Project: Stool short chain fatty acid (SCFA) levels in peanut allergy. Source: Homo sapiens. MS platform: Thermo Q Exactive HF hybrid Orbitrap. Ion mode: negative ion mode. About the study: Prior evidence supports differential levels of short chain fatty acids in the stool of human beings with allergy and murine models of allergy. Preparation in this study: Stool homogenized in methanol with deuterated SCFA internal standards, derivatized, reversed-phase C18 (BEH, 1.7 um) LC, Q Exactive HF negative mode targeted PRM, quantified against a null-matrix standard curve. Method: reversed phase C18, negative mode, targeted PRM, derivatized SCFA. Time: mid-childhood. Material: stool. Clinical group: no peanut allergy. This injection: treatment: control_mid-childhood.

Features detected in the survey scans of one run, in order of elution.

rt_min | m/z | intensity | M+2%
7.35 | 323.1376 | 1.7e4 | -
7.35 | 305.1005 | 1.7e4 | -
7.35 | 242.0790 | 1.6e4 | -
7.35 | 161.0542 | 1.6e4 | -
7.35 | 194.0759 | 1.6e4 | -
7.35 | 342.1322 | 1.6e4 | -
7.35 | 254.0793 | 1.6e4 | -
7.35 | 225.0780 | 1.6e4 | -
7.35 | 272.0901 | 1.6e4 | -
7.35 | 264.0739 | 1.5e4 | -
7.35 | 306.1110 | 1.5e4 | -
7.35 | 226.1096 | 1.5e4 | -
7.35 | 245.1043 | 1.5e4 | -
7.35 | 224.0575 | 1.4e4 | -
7.35 | 317.1004 | 1.4e4 | -
7.35 | 236.1151 | 1.4e4 | -
7.35 | 204.0774 | 2.9e4 | -
7.35 | 316.1164 | 2.0e4 | -
7.35 | 227.0936 | 1.7e4 | -
7.35 | 284.0902 | 1.7e4 | -
7.35 | 278.1161 | 1.5e4 | -
7.35 | 182.0928 | 1.5e4 | -
7.35 | 203.8685 | 1.3e4 | -
7.36 | 202.1093 | 1.2e4 | -
7.36 | 205.8667 | 1.4e4 | -
7.36 | 234.1579 | 1.0e4 | -
7.37 | 154.9227 | 1.4e4 | -
7.38 | 167.8359 | 4.6e4 | -
7.38 | 169.8328 | 3.9e4 | -
7.38 | 259.8162 | 1.7e4 | -
7.38 | 265.8510 | 1.7e4 | -
7.38 | 252.9034 | 1.2e4 | -
7.38 | 266.8826 | 1.4e4 | -
7.38 | 170.8700 | 1.3e4 | -
7.38 | 252.9163 | 1.2e4 | -
7.38 | 203.8439 | 1.2e4 | -
7.38 | 153.9323 | 1.0e4 | -
7.38 | 264.9345 | 9.2e3 | -
7.39 | 156.8944 | 1.2e4 | -
7.39 | 330.1322 | 1.2e4 | -
7.39 | 216.8297 | 9.9e3 | -
7.39 | 204.9424 | 9.3e3 | -
7.39 | 182.9209 | 2.4e4 | -
7.39 | 228.0988 | 1.5e4 | -
7.39 | 291.8837 | 1.4e4 | -
7.39 | 168.9885 | 1.4e4 | -
7.39 | 212.9825 | 1.3e4 | -
7.39 | 306.1212 | 1.3e4 | -
7.39 | 176.9514 | 1.3e4 | -
7.39 | 165.0297 | 1.3e4 | -
7.39 | 293.1004 | 1.3e4 | -
7.39 | 174.9141 | 1.1e4 | -
7.39 | 221.0789 | 1.1e4 | -
7.39 | 290.0897 | 1.0e4 | -
7.40 | 209.9264 | 1.1e4 | -
7.40 | 164.8352 | 1.1e4 | -
7.40 | 202.9284 | 9.3e3 | -
7.41 | 240.0738 | 1.1e4 | -
7.41 | 241.0103 | 1.1e4 | -
7.41 | 309.8701 | 1.0e4 | -
7.41 | 272.0902 | 1.8e4 | -
7.41 | 314.1373 | 1.6e4 | -
7.41 | 313.1057 | 1.6e4 | -
7.41 | 225.0780 | 1.5e4 | -
7.41 | 326.1372 | 1.4e4 | -
7.41 | 180.0601 | 1.4e4 | -
7.41 | 294.8702 | 1.4e4 | -
7.41 | 161.0559 | 1.4e4 | -
7.41 | 306.1109 | 1.3e4 | -
7.41 | 199.0387 | 1.2e4 | -
7.41 | 253.1207 | 1.2e4 | -
7.41 | 173.0654 | 1.2e4 | -
7.41 | 206.0930 | 1.2e4 | -
7.41 | 187.0386 | 1.2e4 | -
7.41 | 217.0919 | 1.1e4 | -
7.41 | 384.9357 | 1.1e4 | -
7.41 | 213.0549 | 1.1e4 | -
7.42 | 187.0730 | 2.0e4 | -
7.42 | 171.9570 | 1.4e4 | -
7.42 | 182.8993 | 1.3e4 | -
7.42 | 160.8918 | 1.1e4 | -
7.42 | 191.9310 | 1.3e4 | -
7.42 | 269.0893 | 1.3e4 | -
7.42 | 174.9963 | 1.1e4 | -
7.43 | 159.8930 | 1.1e4 | -
7.43 | 215.0337 | 9.5e3 | -
7.44 | 366.1311 | 1.6e4 | -
7.44 | 194.0758 | 1.3e4 | -
7.44 | 220.1465 | 1.3e4 | -
7.45 | 214.1092 | 1.5e4 | -
7.45 | 330.1321 | 1.5e4 | -
7.45 | 186.0435 | 1.4e4 | -
7.45 | 261.0994 | 1.4e4 | -
7.45 | 225.0549 | 1.3e4 | -
7.45 | 202.1093 | 1.3e4 | -
7.45 | 268.0844 | 1.3e4 | -
7.45 | 263.0788 | 1.1e4 | -
7.45 | 310.1571 | 2.3e4 | -
7.45 | 187.0724 | 2.2e4 | -
7.45 | 199.0388 | 1.5e4 | -
7.45 | 191.9305 | 1.4e4 | -
7.45 | 197.0577 | 1.3e4 | -
7.45 | 189.9230 | 1.3e4 | -
7.45 | 271.1314 | 1.2e4 | -
7.45 | 226.9273 | 1.2e4 | -
7.45 | 170.0716 | 1.2e4 | -
7.45 | 246.9420 | 1.1e4 | -
7.46 | 227.9665 | 1.5e4 | -
7.46 | 241.1205 | 1.2e4 | -
7.46 | 240.9286 | 1.3e4 | -
7.47 | 302.0550 | 1.5e4 | -
7.47 | 182.9209 | 2.3e4 | -
7.47 | 153.0489 | 1.7e4 | -
7.47 | 217.0919 | 1.3e4 | -
7.47 | 299.0898 | 1.3e4 | -
7.47 | 351.1325 | 1.2e4 | -
7.47 | 242.0790 | 1.2e4 | -
7.47 | 156.8942 | 1.2e4 | -
7.47 | 291.8838 | 1.0e4 | -
7.47 | 180.0601 | 9.9e3 | -
7.48 | 176.9513 | 1.3e4 | -
7.48 | 229.9369 | 1.1e4 | -
7.48 | 245.1043 | 1.3e4 | -
7.48 | 302.1008 | 1.1e4 | -
7.48 | 226.9945 | 9.7e3 | -
7.49 | 232.9443 | 1.5e4 | -
7.49 | 174.9141 | 1.1e4 | -
7.49 | 296.0208 | 1.1e4 | -
7.49 | 261.0476 | 1.3e4 | -
7.50 | 209.9264 | 1.1e4 | -
7.50 | 362.9413 | 1.1e4 | -
7.50 | 331.9326 | 1.0e4 | -
7.50 | 194.9881 | 1.0e4 | -
7.50 | 227.7934 | 1.0e4 | -
7.50 | 189.9224 | 1.0e4 | -
7.50 | 250.8874 | 7.8e3 | -
7.51 | 210.9995 | 1.2e4 | -
7.51 | 220.1465 | 1.1e4 | -
7.51 | 203.1475 | 1.0e4 | -
7.51 | 313.1169 | 1.2e4 | -
7.51 | 194.9269 | 1.2e4 | -
7.52 | 171.8311 | 1.3e4 | -
7.52 | 266.8827 | 1.3e4 | -
7.52 | 156.9745 | 1.1e4 | -
7.52 | 332.1212 | 1.4e4 | -
7.52 | 384.9356 | 1.3e4 | -
7.52 | 209.9349 | 1.3e4 | -
7.53 | 164.8353 | 1.6e4 | -
7.53 | 191.9307 | 1.3e4 | -
7.53 | 264.9345 | 9.8e3 | -
7.53 | 351.1325 | 1.6e4 | -
7.53 | 267.1103 | 1.7e4 | -
7.54 | 286.0948 | 2.0e4 | -
7.54 | 161.0348 | 1.9e4 | -
7.54 | 214.1093 | 1.7e4 | -
7.54 | 295.0951 | 1.7e4 | -
7.54 | 254.0793 | 1.5e4 | -
7.54 | 264.0740 | 1.4e4 | -
7.54 | 203.8439 | 1.3e4 | -
7.55 | 171.0403 | 1.5e4 | -
7.55 | 167.0647 | 1.5e4 | -
7.55 | 209.1040 | 1.4e4 | -
7.55 | 206.0931 | 1.3e4 | -
7.56 | 154.8976 | 1.6e4 | -
7.56 | 273.0169 | 1.5e4 | -
7.56 | 240.9286 | 1.2e4 | -
7.56 | 266.8827 | 1.5e4 | -
7.56 | 191.9302 | 1.4e4 | -
7.56 | 190.8878 | 1.0e4 | -
7.57 | 248.8998 | 1.4e4 | -
7.57 | 325.1844 | 1.1e4 | -
7.57 | 226.9945 | 1.1e4 | -
7.57 | 187.0726 | 2.4e4 | -
7.57 | 325.1168 | 1.8e4 | -
7.57 | 252.0739 | 1.8e4 | -
7.57 | 212.9826 | 1.8e4 | -
7.57 | 197.0464 | 1.8e4 | -
7.57 | 249.1105 | 1.7e4 | -
7.57 | 326.1007 | 1.6e4 | -
7.57 | 340.1165 | 1.4e4 | -
7.57 | 160.8918 | 1.2e4 | -
7.57 | 293.1261 | 1.7e4 | -
7.57 | 228.9939 | 1.6e4 | -
7.58 | 265.0845 | 2.5e4 | -
7.58 | 275.1264 | 2.3e4 | -
7.58 | 295.1060 | 1.9e4 | -
7.58 | 174.0246 | 1.9e4 | -
7.58 | 246.0632 | 1.8e4 | -
7.58 | 250.0846 | 1.8e4 | -
7.58 | 306.1111 | 1.8e4 | -
7.58 | 224.0575 | 1.7e4 | -
7.58 | 351.1326 | 1.7e4 | -
7.58 | 327.1325 | 1.7e4 | -
7.58 | 335.1377 | 1.5e4 | -
7.58 | 187.9412 | 1.5e4 | -
7.58 | 205.1091 | 1.5e4 | -
7.58 | 299.0900 | 1.4e4 | -
7.58 | 171.9570 | 1.4e4 | -
7.58 | 242.0790 | 1.3e4 | -
7.58 | 252.9034 | 1.3e4 | -
7.59 | 276.1005 | 1.5e4 | -
7.59 | 175.0982 | 1.5e4 | -
7.59 | 189.9233 | 1.2e4 | -
7.59 | 191.9313 | 1.0e4 | -
7.60 | 202.1094 | 1.8e4 | -
7.60 | 241.0498 | 1.8e4 | -
7.60 | 313.1057 | 1.7e4 | -
7.60 | 305.1005 | 1.5e4 | -
7.61 | 188.0459 | 4.2e4 | -
7.61 | 252.1104 | 2.0e4 | -
7.61 | 194.0929 | 1.9e4 | -
7.61 | 253.1208 | 1.9e4 | -
7.61 | 251.9952 | 1.9e4 | -
7.61 | 268.1054 | 1.8e4 | -
7.61 | 197.0578 | 1.8e4 | -
7.61 | 337.1170 | 1.7e4 | -
7.61 | 249.1104 | 1.7e4 | -
7.61 | 293.1006 | 1.7e4 | -
7.61 | 180.0601 | 1.6e4 | -
7.61 | 225.0550 | 1.6e4 | -
7.61 | 295.0951 | 1.6e4 | -
7.61 | 228.0988 | 1.6e4 | -
7.61 | 353.1482 | 1.6e4 | -
7.61 | 254.1160 | 1.6e4 | -
7.61 | 271.1315 | 1.5e4 | -
7.61 | 153.0490 | 1.5e4 | -
7.61 | 187.0385 | 1.5e4 | -
7.61 | 292.0956 | 1.5e4 | -
7.61 | 232.1202 | 1.4e4 | -
7.61 | 215.0338 | 1.4e4 | -
7.61 | 259.0838 | 1.3e4 | -
7.61 | 321.1920 | 2.2e4 | -
7.61 | 245.1043 | 1.6e4 | -
7.61 | 283.1061 | 1.5e4 | -
7.61 | 254.0898 | 1.4e4 | -
7.61 | 156.9149 | 1.4e4 | -
7.61 | 172.9405 | 1.1e4 | -
7.61 | 178.0251 | 2.2e4 | -
7.62 | 288.1216 | 2.2e4 | -
7.62 | 294.8703 | 1.6e4 | -
7.62 | 340.1165 | 1.5e4 | -
7.62 | 236.0940 | 1.4e4 | -
7.63 | 210.0516 | 4.3e4 | -
7.63 | 175.0255 | 1.8e4 | -
7.63 | 159.0402 | 1.7e4 | -
7.63 | 199.0830 | 1.2e4 | -
7.63 | 307.8561 | 1.2e4 | -
7.63 | 186.0436 | 1.6e4 | -
7.63 | 264.0740 | 1.6e4 | -
7.63 | 180.0520 | 1.5e4 | -
7.63 | 243.9468 | 1.2e4 | -
7.63 | 174.9144 | 1.1e4 | -
7.64 | 163.0255 | 1.6e4 | -
7.64 | 163.9405 | 1.1e4 | -
7.65 | 182.9210 | 2.5e4 | -
7.65 | 182.8994 | 1.3e4 | -
7.65 | 179.0342 | 1.1e4 | -
7.65 | 199.9208 | 1.7e4 | -
7.65 | 227.9665 | 1.3e4 | -
7.65 | 170.8701 | 1.1e4 | -
7.66 | 285.1107 | 4.6e4 | -
7.66 | 274.0948 | 3.2e4 | -
7.66 | 197.0463 | 1.7e4 | -
7.66 | 251.9952 | 1.5e4 | -
7.66 | 213.0628 | 1.5e4 | -
7.66 | 337.1171 | 1.3e4 | -
7.66 | 194.9880 | 1.2e4 | -
7.66 | 190.0140 | 1.1e4 | -
7.67 | 227.0683 | 3.9e4 | -
7.67 | 261.0994 | 2.1e4 | -
7.67 | 268.0843 | 2.1e4 | -
7.67 | 206.0759 | 1.8e4 | -
7.67 | 283.1058 | 1.7e4 | -
7.67 | 245.1043 | 1.7e4 | -
7.67 | 295.0950 | 1.6e4 | -
7.67 | 254.1160 | 1.5e4 | -
7.67 | 253.1208 | 1.5e4 | -
7.67 | 171.0305 | 1.4e4 | -
7.67 | 290.0896 | 1.4e4 | -
7.67 | 228.0992 | 1.4e4 | -
7.67 | 286.0834 | 1.5e4 | -
7.67 | 168.9886 | 1.3e4 | -
7.67 | 156.0307 | 1.0e4 | -
7.68 | 328.9039 | 1.3e4 | -
7.68 | 191.9308 | 1.3e4 | -
7.68 | 203.1475 | 1.6e4 | -
7.68 | 189.9230 | 1.4e4 | -
7.69 | 445.1229 | 2.7e4 | -
7.69 | 162.0188 | 1.2e4 | -
7.69 | 220.1466 | 1.2e4 | -
7.69 | 180.0601 | 1.6e4 | -
7.69 | 212.9825 | 1.5e4 | -
7.69 | 325.1169 | 1.5e4 | -
7.69 | 151.0252 | 1.2e4 | -
7.70 | 229.0729 | 3.7e4 | -
7.70 | 249.0993 | 3.1e4 | -
7.70 | 187.0731 | 2.6e4 | -
7.70 | 342.1321 | 2.0e4 | -
7.70 | 319.1161 | 1.8e4 | -
7.70 | 305.1006 | 1.8e4 | -
7.70 | 272.0793 | 1.8e4 | -
7.70 | 307.1162 | 1.7e4 | -
7.70 | 279.1106 | 1.5e4 | -
7.70 | 206.0931 | 1.5e4 | -
7.70 | 276.1003 | 1.4e4 | -
7.70 | 217.1092 | 1.4e4 | -
7.70 | 248.8998 | 1.3e4 | -
7.70 | 171.0403 | 1.2e4 | -
7.70 | 272.1155 | 2.2e4 | -
7.70 | 182.9210 | 2.2e4 | -
7.70 | 254.0897 | 1.5e4 | -
7.70 | 213.0548 | 1.5e4 | -
7.70 | 170.0716 | 1.5e4 | -
7.71 | 306.9192 | 1.4e4 | -
7.71 | 232.9443 | 1.1e4 | -
7.71 | 174.9964 | 1.2e4 | -
7.71 | 266.8827 | 1.4e4 | -
7.72 | 179.0342 | 1.3e4 | -
7.72 | 275.9061 | 1.4e4 | -
7.72 | 248.8870 | 1.2e4 | -
7.73 | 171.9570 | 1.4e4 | -
7.73 | 172.9406 | 1.0e4 | -
7.73 | 240.9286 | 9.4e3 | -
7.73 | 176.9513 | 1.3e4 | -
7.73 | 197.0577 | 1.2e4 | -
7.73 | 191.9299 | 1.2e4 | -
7.73 | 174.9143 | 1.1e4 | -
7.74 | 190.0140 | 1.4e4 | -
7.74 | 337.1170 | 1.2e4 | -
7.74 | 252.9034 | 1.2e4 | -
7.74 | 156.9149 | 1.1e4 | -
7.74 | 194.0759 | 1.4e4 | -
7.74 | 292.8725 | 1.3e4 | -
7.74 | 210.9995 | 1.2e4 | -
7.75 | 162.8926 | 1.4e4 | -
7.75 | 182.9209 | 2.2e4 | -
7.75 | 265.8510 | 1.6e4 | -
7.75 | 154.8976 | 1.4e4 | -
7.75 | 264.9345 | 9.7e3 | -
7.76 | 232.9443 | 1.1e4 | -
7.76 | 199.9207 | 1.3e4 | -
7.77 | 162.0188 | 1.3e4 | -
7.77 | 209.9264 | 1.3e4 | -
7.77 | 265.8900 | 1.4e4 | -
7.77 | 320.8864 | 1.2e4 | -
7.78 | 172.0720 | 2.1e4 | -
7.78 | 306.1111 | 1.8e4 | -
7.78 | 271.1315 | 1.6e4 | -
7.78 | 213.0627 | 1.4e4 | -
7.78 | 187.0385 | 1.4e4 | -
7.79 | 174.0300 | 2.9e4 | -
7.79 | 187.0730 | 2.8e4 | -
7.79 | 305.1006 | 2.7e4 | -
7.79 | 295.0951 | 2.5e4 | -
7.79 | 202.1093 | 2.3e4 | -
7.79 | 170.0716 | 2.2e4 | -
7.79 | 245.0681 | 2.2e4 | -
7.79 | 217.1091 | 2.2e4 | -
7.79 | 268.1054 | 2.0e4 | -
7.79 | 206.0931 | 2.0e4 | -
7.79 | 212.9825 | 2.0e4 | -
7.79 | 236.1151 | 1.9e4 | -
7.79 | 205.1091 | 1.8e4 | -
7.79 | 191.0762 | 1.8e4 | -
7.79 | 307.1162 | 1.8e4 | -
7.79 | 259.0839 | 1.7e4 | -
7.79 | 159.0555 | 1.7e4 | -
7.79 | 340.1165 | 1.7e4 | -
7.79 | 307.1062 | 1.7e4 | -
7.79 | 354.1322 | 1.6e4 | -
7.79 | 171.0403 | 1.5e4 | -
7.79 | 282.0846 | 1.5e4 | -
7.79 | 294.1211 | 1.8e4 | -
7.79 | 338.1374 | 1.7e4 | -
7.79 | 251.1150 | 1.7e4 | -
7.79 | 313.1170 | 1.7e4 | -
7.79 | 325.1844 | 1.6e4 | -
7.79 | 154.9227 | 1.4e4 | -
7.79 | 307.8562 | 1.3e4 | -
7.80 | 182.9880 | 2.9e4 | -
7.80 | 241.8919 | 1.6e4 | -
7.81 | 268.8797 | 1.3e4 | -
7.81 | 154.9273 | 1.5e4 | -
7.82 | 244.9853 | 1.6e4 | -
7.83 | 191.0762 | 1.8e4 | -
7.83 | 182.0928 | 1.6e4 | -
7.83 | 187.0730 | 3.5e4 | -
7.83 | 313.1058 | 2.9e4 | -
7.83 | 175.0255 | 2.7e4 | -
7.83 | 268.0843 | 2.5e4 | -
7.83 | 327.1325 | 2.4e4 | -
7.83 | 313.1170 | 2.3e4 | -
7.83 | 342.1321 | 2.2e4 | -
7.83 | 171.0305 | 2.1e4 | -
7.83 | 254.0793 | 2.1e4 | -
7.83 | 331.1162 | 2.0e4 | -
7.83 | 290.1260 | 2.0e4 | -
7.83 | 279.1106 | 1.9e4 | -
7.83 | 232.1202 | 1.9e4 | -
7.83 | 292.0955 | 1.9e4 | -
